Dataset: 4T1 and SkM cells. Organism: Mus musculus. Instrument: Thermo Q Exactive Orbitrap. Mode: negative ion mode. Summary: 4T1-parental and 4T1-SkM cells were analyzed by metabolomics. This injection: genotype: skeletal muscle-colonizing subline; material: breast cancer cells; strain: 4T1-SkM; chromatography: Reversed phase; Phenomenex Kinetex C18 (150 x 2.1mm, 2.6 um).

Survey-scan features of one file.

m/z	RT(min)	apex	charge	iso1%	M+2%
136.050	0.27	1.1e5	-	-	-
164.956	0.54	3.0e5	-	-	-
174.946	0.54	3.7e5	-	-	-
338.989	0.56	1.4e5	-	-	-
134.893	0.57	2.9e6	-	-	-
133.013	0.57	1.7e6	1	4	-
196.894	0.57	1.3e6	-	-	-
136.890	0.57	9.6e5	-	-	-
135.894	0.57	3.3e5	-	-	-
197.894	0.57	1.6e5	-	-	-
191.019	0.57	1.6e5	-	-	-
136.050	0.57	1.2e5	-	-	-
168.990	0.57	3.2e5	-	-	-
184.985	0.59	1.2e6	1	5	-
166.974	0.59	2.8e5	-	-	-
282.962	0.59	2.0e5	-	-	-
76.987	0.59	1.7e5	-	-	-
889.298	0.61	1.5e5	-	-	-
80.962	0.61	1.2e5	-	-	-
72.992	0.61	1.2e5	-	-	-
96.968	0.62	1.9e8	1	0	1
78.958	0.62	2.4e7	-	-	-
146.045	0.62	3.9e6	1	5	-
132.029	0.62	8.5e5	-	-	-
259.022	0.62	7.0e5	-	-	-
356.999	0.62	4.3e5	-	-	-
880.785	0.62	4.0e5	-	-	-
840.310	0.62	3.5e5	1	18	-
128.034	0.62	3.2e5	-	-	-
254.913	0.62	2.0e5	-	-	-
512.822	0.62	2.0e5	-	-	-
610.800	0.62	1.6e5	-	-	-
424.966	0.62	1.4e5	-	-	-
84.008	0.62	1.4e5	-	-	-
171.005	0.62	1.2e5	-	-	-
194.946	0.62	1.1e8	1	0	2
292.923	0.62	4.9e7	1	0	2
176.935	0.62	4.1e7	-	-	-
132.945	0.62	2.8e7	1	0	35
390.900	0.62	1.9e7	1	1	3
488.877	0.62	8.4e6	-	-	-
586.854	0.62	4.8e6	1	1	6
684.831	0.62	2.5e6	-	-	-
88.987	0.62	2.2e6	-	-	-
158.924	0.62	1.6e6	-	-	-
782.808	0.62	1.1e6	-	-	-
229.011	0.62	1.0e6	-	-	-
142.974	0.62	6.8e5	-	-	-
186.964	0.62	6.8e5	-	-	-
178.939	0.62	5.8e5	-	-	-
791.321	0.62	4.8e5	1	16	-
326.989	0.62	4.5e5	-	-	-
742.333	0.62	4.2e5	1	10	-
475.990	0.62	3.8e5	-	-	-
490.881	0.62	3.3e5	-	-	-
244.023	0.62	3.2e5	-	-	-
573.967	0.62	3.0e5	-	-	-
280.036	0.62	2.7e5	-	-	-
333.059	0.62	2.1e5	-	-	-
671.943	0.62	1.9e5	-	-	-
266.968	0.62	1.9e5	-	-	-
168.042	0.62	1.9e5	-	-	-
334.880	0.62	1.5e5	-	-	-
686.835	0.62	1.5e5	-	-	-
454.976	0.62	1.5e5	-	-	-
364.944	0.62	1.5e5	-	-	-
289.033	0.62	1.2e5	-	-	-
412.882	0.63	2.7e6	-	-	-
314.905	0.63	2.5e6	-	-	-
510.859	0.63	1.1e6	-	-	-
218.035	0.63	1.3e5	-	-	-
228.064	0.63	1.1e5	-	-	-
154.927	0.63	8.9e6	-	-	-
216.928	0.63	6.5e6	-	-	-
156.924	0.63	2.9e6	-	-	-
274.887	0.63	2.6e6	-	-	-
198.917	0.63	9.2e5	-	-	-
136.917	0.63	5.9e5	-	-	-
252.905	0.63	4.0e5	-	-	-
138.914	0.63	1.6e5	-	-	-
272.843	0.64	1.2e6	-	-	-
270.846	0.64	1.2e6	-	-	-
284.916	0.64	2.6e5	-	-	-
472.742	0.64	1.7e5	-	-	-
530.701	0.64	1.6e5	-	-	-
508.719	0.64	1.6e5	-	-	-
414.784	0.64	1.3e5	-	-	-
470.745	0.64	1.2e5	-	-	-
498.679	0.64	1.5e5	-	-	-
497.679	0.64	1.4e5	-	-	-
224.912	0.65	1.9e5	-	-	-
514.644	0.65	1.7e5	-	-	-
487.664	0.65	1.6e5	-	-	-
704.530	0.65	1.2e5	-	-	-
92.927	0.66	6.4e7	-	-	-
94.924	0.66	4.2e7	-	-	-
268.801	0.66	1.0e7	-	-	-
96.921	0.66	7.3e6	-	-	-
150.886	0.66	6.4e6	-	-	-
266.804	0.66	6.4e6	-	-	-
